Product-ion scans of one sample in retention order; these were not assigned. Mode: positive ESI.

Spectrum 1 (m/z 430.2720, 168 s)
m/e	Relative intensity
395.2342	9999
161.0653	8525
187.0843	5795
245.1330	4938
133.0299	3816
173.0666	3186
289.1642	2949
135.0463	2800
311.1722	2583
227.1201	2507
185.0681	2330
157.0704	2293
219.1156	2088
89.0156	1902
159.0500	1882
396.2383	1828
147.0484	1737
175.0826	1723
133.0518	1712
201.1027	1710
102.9984	1656
203.1178	1633
189.0994	1573
212.0936	1525
377.2200	1477
351.2030	1448
188.0871	1444
199.0853	1439
119.0476	1388
271.1503	1313
131.0494	1294
189.0648	1284
231.1167	1260
149.0637	1244
159.0849	1244
109.0616	1233

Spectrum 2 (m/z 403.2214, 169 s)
m/e	Relative intensity
331.1957	9999
403.2224	5400
329.1791	4177
401.2048	2125
332.1979	1379
107.0456	1258
135.0464	1117
123.0441	1025
145.0672	1003
175.0830	937
161.0643	913
187.0836	909
133.0651	900
137.0596	884
173.0673	858
375.1681	845
157.0694	818
121.0658	801
119.0482	788
151.0411	777
173.1025	743
133.0286	717
149.0626	715
97.0231	702
121.0267	684
181.0679	677
197.1030	676
169.0673	665
105.0298	647
203.0818	640
361.1887	609
119.0119	607
255.1147	603
95.0433	587
109.0623	587
213.1032	587

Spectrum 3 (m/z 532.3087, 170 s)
m/e	Relative intensity
161.0654	9999
493.2740	7616
102.9983	4340
133.0501	3154
231.1159	3152
497.2719	2734
259.1131	2702
355.2003	2700
245.1339	2697
89.0158	2666
205.0969	2529
277.1623	2459
303.1437	2208
233.1322	2157
289.1628	1987
213.1030	1985
133.0297	1676
187.0851	1661
173.0664	1575
507.2529	1388
147.0473	1357
135.0453	1207
175.0800	1204
223.1094	1120
498.2726	1078
162.0686	1063
199.0862	1051
87.0000	1005
177.0843	1003
267.1420	991
215.1186	987
227.1197	973
321.1562	969
413.2080	953
399.2282	873
121.0262	870

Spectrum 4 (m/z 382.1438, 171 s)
m/e	Relative intensity
182.0216	9999
250.0922	5727
194.0230	2632
183.0246	837
251.0939	799
184.0173	543
382.1439	460
134.0099	381
252.0896	305
161.0637	264
173.0669	262
102.9987	242
195.0247	242
159.0497	209
133.0293	205

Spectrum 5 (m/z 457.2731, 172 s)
m/e	Relative intensity
389.2421	9999
129.0546	6586
131.0350	5112
161.0639	1573
133.0304	1450
245.1331	874
103.0346	806
187.0835	762
454.2442	664
227.1208	663
133.0648	637
145.0704	615
89.0159	538
119.0463	522
159.0851	521
135.0461	515
289.1663	510
149.0621	504
216.1168	487
171.0875	483
157.0706	472
132.0367	457
121.0624	450
159.0479	438
149.1008	429
203.1182	429
130.0579	428
185.0688	414
105.0279	409
123.0436	407
107.0472	383
109.0624	381
173.0670	379
239.1239	369
195.0910	364
137.0500	360

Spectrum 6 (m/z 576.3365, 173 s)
m/e	Relative intensity
161.0650	9999
245.1328	9389
102.9982	9086
289.1629	6562
551.2797	4982
541.2975	3847
133.0293	2666
133.0501	2595
86.9996	2536
175.0695	2505
147.0328	2224
131.0347	2219
187.0847	2201
227.1189	1804
246.1359	1717
205.0964	1704
173.0672	1665
457.2373	1632
89.0161	1551
523.2870	1528
333.1925	1374
162.0680	1307
201.1012	1212
271.1511	1167
249.1270	1120
542.3027	1079
159.0494	1066
307.1744	1017
290.1669	1003
303.1791	1003
199.0851	921
217.0979	912
219.1128	909
259.1490	907
235.0965	801
191.0779	756

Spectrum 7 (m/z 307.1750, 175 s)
m/e	Relative intensity
161.0650	9999
187.0849	6327
212.0948	4494
189.0644	4423
227.1210	3488
135.0453	3359
201.1022	3122
159.0850	3112
175.0832	2910
152.0381	2861
245.1328	2763
147.0472	2595
133.0293	2252
133.0647	2223
186.0766	2134
185.0671	2116
202.1067	2023
173.0666	2021
180.0385	2019
159.0497	2015
163.0443	1916
143.0517	1902
223.1103	1770
184.0977	1752
171.0506	1742
145.0671	1733
119.0477	1683
172.0592	1628
197.0695	1597
105.0293	1584
264.1765	1463
307.1761	1334
168.0365	1319
157.0710	1307
121.0638	1297
131.0490	1290

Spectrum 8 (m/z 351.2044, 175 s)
m/e	Relative intensity
161.0650	9999
189.0634	5146
245.1329	5048
227.1206	4543
187.0838	4255
212.0952	3547
185.0685	2368
289.1627	2201
233.1291	2126
186.0759	1987
105.0291	1926
351.2011	1885
133.0654	1878
147.0472	1839
159.0848	1820
135.0452	1775
149.0644	1759
205.0989	1753
145.0672	1742
173.0666	1737
175.0817	1683
133.0282	1600
131.0481	1545
201.1026	1531
203.1172	1427
219.1148	1383
107.0455	1319
143.0515	1311
121.0274	1297
202.1082	1266
119.0473	1244
121.0626	1229
157.0685	1224
159.0486	1218
349.1846	1218
271.1505	1207

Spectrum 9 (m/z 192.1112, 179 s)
m/e	Relative intensity
119.0122	9999
91.0107	4848
109.0247	1672
192.1117	666
120.0159	566
92.0140	428
118.0263	312

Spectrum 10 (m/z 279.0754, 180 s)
m/e	Relative intensity
219.0334	9999
279.0756	7421
201.0206	5678
220.0368	1158
173.0219	962
202.0243	641
171.0062	253
183.0079	237

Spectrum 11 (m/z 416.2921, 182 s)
m/e	Relative intensity
175.0828	9999
121.0277	8236
133.0297	6166
161.0648	5380
135.0455	4152
311.1700	4077
147.0475	3591
325.1879	3398
89.0157	2922
102.9979	2842
119.0114	2771
111.0770	2751
133.0493	2614
165.0607	2600
219.1140	2593
159.0853	2245
129.0918	2184
133.0639	2153
145.0667	2097
380.2319	2025
231.1521	1960
193.0947	1892
131.0488	1866
187.0832	1850
207.1122	1737
105.0306	1658
107.0439	1551
147.0839	1533
352.2351	1479
119.0474	1468
87.0000	1457
173.0661	1382
397.2463	1382
149.0621	1362
189.1012	1355
91.0118	1306

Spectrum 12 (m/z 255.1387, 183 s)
m/e	Relative intensity
149.1001	9999
109.0612	9618
195.1114	8876
167.1130	8310
139.0408	7201
151.1163	6132
111.0408	6122
104.9937	5082
107.0451	5029
137.0619	4665
135.0462	4213
95.0428	3547
119.0476	3476
125.0588	3242
123.0799	2719
133.0660	2593
135.0818	2276
153.0588	2102
121.0633	1860
191.1177	1343
93.0260	1213
151.0798	1053
177.0991	1048
91.0103	1041
123.0434	1022
110.0648	1017
175.1179	898
81.0252	859
83.0400	838
105.0293	814
122.0352	766
136.0889	766
237.0694	766
149.0632	735
107.0082	727
152.1187	727

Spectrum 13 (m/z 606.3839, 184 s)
m/e	Relative intensity
102.9978	9999
175.0820	6869
219.1143	5956
161.0655	3955
133.0506	3388
133.0293	3347
501.2654	2995
147.0338	2846
131.0351	2688
515.2823	2497
606.3842	2488
205.0965	2442
231.1516	2065
121.0279	2009
235.0974	1913
275.1838	1841
263.1446	1838
87.0001	1803
89.0160	1584
201.1030	1478
456.2070	1318
191.0676	1306
165.0617	1127
455.2570	1107
187.0841	1097
177.0840	1095
163.0680	1050
189.0998	988
249.1285	964
220.1171	954
173.0652	928
159.0491	905
231.1150	905
502.2659	806
245.1317	774
148.0454	771

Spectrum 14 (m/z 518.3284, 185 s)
m/e	Relative intensity
102.9980	9999
175.0827	9984
161.0647	7494
413.2093	6445
133.0292	6186
219.1144	5688
427.2250	4365
147.0464	4196
295.1742	2749
187.0838	2683
133.0507	2622
131.0345	2617
205.0973	2308
89.0156	2076
233.1312	2037
381.2179	1948
86.9997	1930
121.0273	1900
191.0778	1719
189.1003	1708
135.0456	1570
367.2003	1518
263.1454	1500
176.0859	1394
414.2108	1234
173.0670	1185
163.0768	1154
428.2288	1128
201.1019	1086
518.3331	1064
220.1174	1064
231.1149	1033
149.0633	1027
281.1560	1022
159.0496	990
162.0681	952

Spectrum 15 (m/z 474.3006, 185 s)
m/e	Relative intensity
175.0826	9999
102.9978	9979
369.1796	8085
133.0291	6674
161.0653	6659
383.1970	5995
147.0461	4682
219.1145	4238
251.1435	4145
135.0456	3772
187.0847	3442
189.0986	2866
173.0667	2622
121.0265	2352
231.1154	2278
149.0628	2267
337.1877	2097
384.2002	1878
176.0860	1792
163.0789	1776
86.9992	1755
233.1324	1741
323.1737	1732
237.1283	1638
203.1182	1581
370.1822	1566
355.1642	1354
159.0496	1203
205.0978	1090
131.0360	1044
147.0839	1017
263.1442	959
145.0304	903
105.0280	900
162.0712	896
474.3044	896

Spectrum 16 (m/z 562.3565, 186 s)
m/e	Relative intensity
102.9979	9999
175.0819	8246
161.0649	5331
219.1142	5185
147.0461	4860
133.0293	4336
133.0502	3303
457.2373	3300
471.2551	2274
191.0787	2242
89.0156	2153
205.0970	2074
131.0347	2004
233.1311	1980
86.9997	1850
562.3591	1622
187.0830	1443
263.1450	1427
173.0673	1423
121.0270	1323
411.2280	1221
149.0627	1216
235.0979	1184
176.0870	1172
177.0841	1146
425.2455	1135
201.1018	1048
275.1834	995
135.0444	936
159.0486	935
249.1283	918
339.2032	911
231.1517	857
220.1171	853
472.2563	780
147.0845	779

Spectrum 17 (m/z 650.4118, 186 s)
m/e	Relative intensity
102.9977	9999
175.0818	6777
219.1138	5971
161.0646	3701
650.4144	3386
147.0332	2810
133.0501	2778
133.0292	2461
545.2943	2264
559.3100	2218
205.0971	1935
86.9996	1772
191.0679	1739
201.1022	1716
131.0342	1622
263.1455	1620
187.0834	1562
235.0976	1445
89.0154	1207
177.0839	1126
207.0972	1125
275.1825	1012
163.0687	1004
173.0680	912
176.0870	879
249.1272	845
121.0279	810
220.1162	751
546.2952	732
221.1267	714
307.1736	657
233.1284	651
560.3149	619
499.2867	613
149.0638	611
189.1010	586

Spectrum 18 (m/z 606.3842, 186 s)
m/e	Relative intensity
102.9980	9999
175.0817	7460
219.1141	5952
161.0646	5048
147.0446	3293
147.0341	3069
133.0296	2754
131.0351	2593
228.2452	2512
205.0969	2467
501.2648	2456
606.3860	2358
89.0159	2323
515.2820	2246
133.0506	2163
263.1452	1748
86.9996	1716
173.0674	1617
176.0849	1588
189.1009	1356
220.1193	1349
235.0972	1274
149.0634	1198
233.1320	1183
249.1247	1168
121.0261	1139
187.0818	1136
191.0717	1133
201.1006	1111
135.0465	1006
177.0842	978
277.1627	955
502.2682	940
293.1588	892
245.1317	809
159.0876	782

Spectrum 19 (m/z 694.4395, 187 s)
m/e	Relative intensity
102.9978	9999
228.2471	6118
175.0819	4938
219.1143	4851
694.4388	4582
147.0321	3191
161.0642	3095
133.0506	3025
133.0286	2634
89.0157	2442
205.0962	2116
603.3394	1838
201.1011	1804
86.9995	1756
275.1828	1528
187.0851	1435
177.0832	1326
263.1444	1300
131.0344	1247
121.0263	1188
229.2498	1151
207.0973	1086
235.0980	1058
245.1316	1050
589.3196	1050
249.1292	1047
155.0414	1022
191.0699	994
162.0674	980
692.4305	980
149.0628	906
105.0284	833
159.0492	799
145.0673	796
279.1267	796
176.0849	791

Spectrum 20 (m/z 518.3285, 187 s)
m/e	Relative intensity
228.2462	9999
102.9979	3930
161.0657	3806
147.0463	3017
175.0828	2485
133.0499	2281
499.3191	2258
219.1107	1968
133.0303	1870
413.2083	1870
209.1304	1861
191.0782	1815
173.0663	1682
135.0461	1592
189.0998	1576
89.0153	1544
229.2511	1485
105.0295	1473
233.1318	1466
205.0954	1427
145.0653	1313
277.1605	1294
147.0837	1274
157.0686	1227
187.0847	1215
131.0482	1191
143.0499	1191
149.0630	1184
87.0002	1180
177.0631	1137
91.0114	1125
121.0625	1066
159.0511	1035
145.0302	1027
275.1812	1023
148.0519	1015

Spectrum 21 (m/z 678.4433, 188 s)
m/e	Relative intensity
133.0505	9999
229.1359	9198
89.0158	5795
273.1656	5712
177.0830	4287
255.1530	4162
291.1782	4160
187.0842	3820
678.4415	3361
109.0617	2098
127.0747	2008
205.0965	1849
275.1807	1794
173.0670	1769
161.0655	1747
274.1710	1614
228.2463	1586
175.0815	1538
317.1983	1418
230.1398	1388
661.4130	1284
213.1064	1174
134.0549	1160
361.2252	1143
131.0348	1122
191.0807	1070
311.1719	1065
159.0855	1017
256.1577	1003
257.1690	1001
247.1485	970
201.1040	960
335.2069	953
199.0874	927
365.1751	920
189.1005	908

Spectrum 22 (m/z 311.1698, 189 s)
m/e	Relative intensity
209.0924	9999
153.0226	2737
191.0805	2187
135.0456	1477
237.0910	1313
111.0043	1203
263.1448	1146
210.0956	1062
181.0942	835
147.0471	828
119.0479	607
163.0811	566
125.0227	536
223.1110	527
167.0765	519
123.0433	505
148.9913	502
145.0678	494
137.0605	464
107.0084	446
149.0635	438
107.0444	428
181.0210	412
173.0672	383
265.1608	383
291.1422	368
207.0767	362
135.0086	348
121.0629	342
133.0651	339
95.0428	309
93.0274	296
159.0840	289
235.1124	286
157.0686	269
135.0808	262

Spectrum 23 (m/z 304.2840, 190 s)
m/e	Relative intensity
212.2129	9999
91.0109	9940
304.2845	6664
213.2169	1406
92.0145	565

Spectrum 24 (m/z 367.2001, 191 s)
m/e	Relative intensity
135.0450	9999
268.2445	6640
102.9975	6493
175.0818	6288
173.0658	5458
161.0657	4926
191.0799	4716
203.0819	4411
105.0288	3554
149.0631	3396
219.1145	3149
107.0442	3056
174.0735	2793
119.0466	2624
177.0602	2549
95.0416	2519
121.0640	2390
147.0461	2356
159.0854	2337
147.0837	2314
145.0683	2297
205.0950	2063
133.0295	2023
281.1222	1993
185.0688	1981
235.1102	1970
187.0830	1899
137.0615	1882
117.0313	1805
135.0815	1719
133.0675	1595
91.0109	1584
159.0498	1496
111.0778	1490
121.0277	1432
365.1345	1432

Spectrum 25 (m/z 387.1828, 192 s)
m/e	Relative intensity
174.9867	9999
331.1174	4082
275.0497	1349
192.9999	1074
231.0565	989
227.0247	759
147.0843	693
385.2448	652
98.9432	649
175.9903	633
332.1184	568
145.0676	372
269.2294	341
83.0037	329
187.0842	293
101.0187	290
276.0527	274
147.0461	256
105.0287	251
232.0601	228
149.0624	224
95.0428	215
171.0860	214
159.0862	211
71.0021	205
121.0623	205
249.0717	204
133.0637	204

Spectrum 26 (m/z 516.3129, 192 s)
m/e	Relative intensity
102.9978	9999
205.0970	6049
191.0792	4431
291.1799	4228
161.0672	4001
86.9994	3776
247.1494	3432
173.0665	3276
131.0347	3139
145.0685	2464
159.0876	2302
149.0655	2276
175.0792	2215
235.1108	2191
135.0458	2165
249.1260	1982
133.0632	1958
267.1420	1937
159.0500	1850
161.1025	1800
259.1514	1643
119.0491	1561
499.2998	1556
165.0619	1542
163.0820	1521
219.1162	1476
261.1670	1460
293.1558	1445
105.0295	1384
281.1575	1339
245.1277	1334
153.0580	1268
199.0839	1247
292.1812	1237
189.1000	1227
179.0768	1202

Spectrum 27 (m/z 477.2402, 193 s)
m/e	Relative intensity
475.3178	9999
477.2412	8754
119.0476	2229
475.2619	1528
147.0830	1214
170.0236	1026
200.0390	772
109.0245	748
133.0652	740
119.0112	631
149.0633	613
129.0538	591
109.0618	564
135.0453	558
139.0392	542
145.0681	524
175.0838	512
392.1696	510
159.0838	498
115.0370	492
213.0505	468
143.0502	449
120.0522	442
133.0294	438
323.1807	437
161.1022	435
419.2366	435
144.0150	421
137.0594	413
177.0982	407
474.3036	407
125.0590	401
151.0824	391
128.0345	385
156.0086	385
229.0483	383

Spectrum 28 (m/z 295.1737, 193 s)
m/e	Relative intensity
133.0659	9999
193.0956	9584
175.0827	7738
137.0251	7138
119.0474	6279
165.0242	6069
221.0943	4895
147.0831	4626
179.0783	4609
123.0066	4502
100.9816	4492
151.0785	3161
161.0646	3029
121.0637	2741
137.0616	2676
123.0426	2632
105.0292	2549
109.0604	2406
107.0450	2367
153.0226	2217
135.0820	2021
165.0964	1960
95.0429	1869
109.0248	1770
139.0764	1714
157.0697	1633
91.0106	1620
134.0683	1587
177.0984	1582
203.0811	1534
84.9834	1429
83.0400	1415
123.0790	1402
95.0061	1359
133.0303	1265
135.0464	1246

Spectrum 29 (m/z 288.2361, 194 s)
m/e	Relative intensity
106.0458	9999
227.1788	6879
88.0315	3491
270.2245	2798
95.0432	757
228.1829	728
70.0168	654
107.0489	499
109.0610	413
226.1911	341
119.0479	312
89.0341	286
131.0514	278
159.0857	272
105.0286	262
143.0488	239
185.1062	232
133.0648	231
91.0109	215
93.0274	203

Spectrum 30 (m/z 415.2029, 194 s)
m/e	Relative intensity
119.0478	9999
135.0454	1500
107.0455	1119
120.0509	1049
133.0297	633
413.2794	614
133.0656	420
105.0282	415
145.0671	399
91.0109	363
157.0698	360
147.0863	353
171.0864	352
117.0325	326
136.0485	325
163.0818	322
95.0431	316
121.0618	300
109.0268	298
135.0815	292
137.0615	271
191.0769	268
93.0262	262
161.1017	246
108.0487	244
145.0307	243
255.2104	242
109.0608	240
149.0986	236
167.0581	235
81.0246	231
413.2336	230
159.0863	229
161.0648	227
104.9954	222
415.2035	217

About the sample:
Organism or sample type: Pseudo-nitzschia multistriata
MS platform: impact HD
Extract: methanol; C18 solid phase extraction
Material: culture supernatant (exometabolome)
Project: Pseudo-nitzschia multistriata
Keywords: Pseudo-nitzschia, Natural Products, Endometabolome, Exometabolome
MassIVE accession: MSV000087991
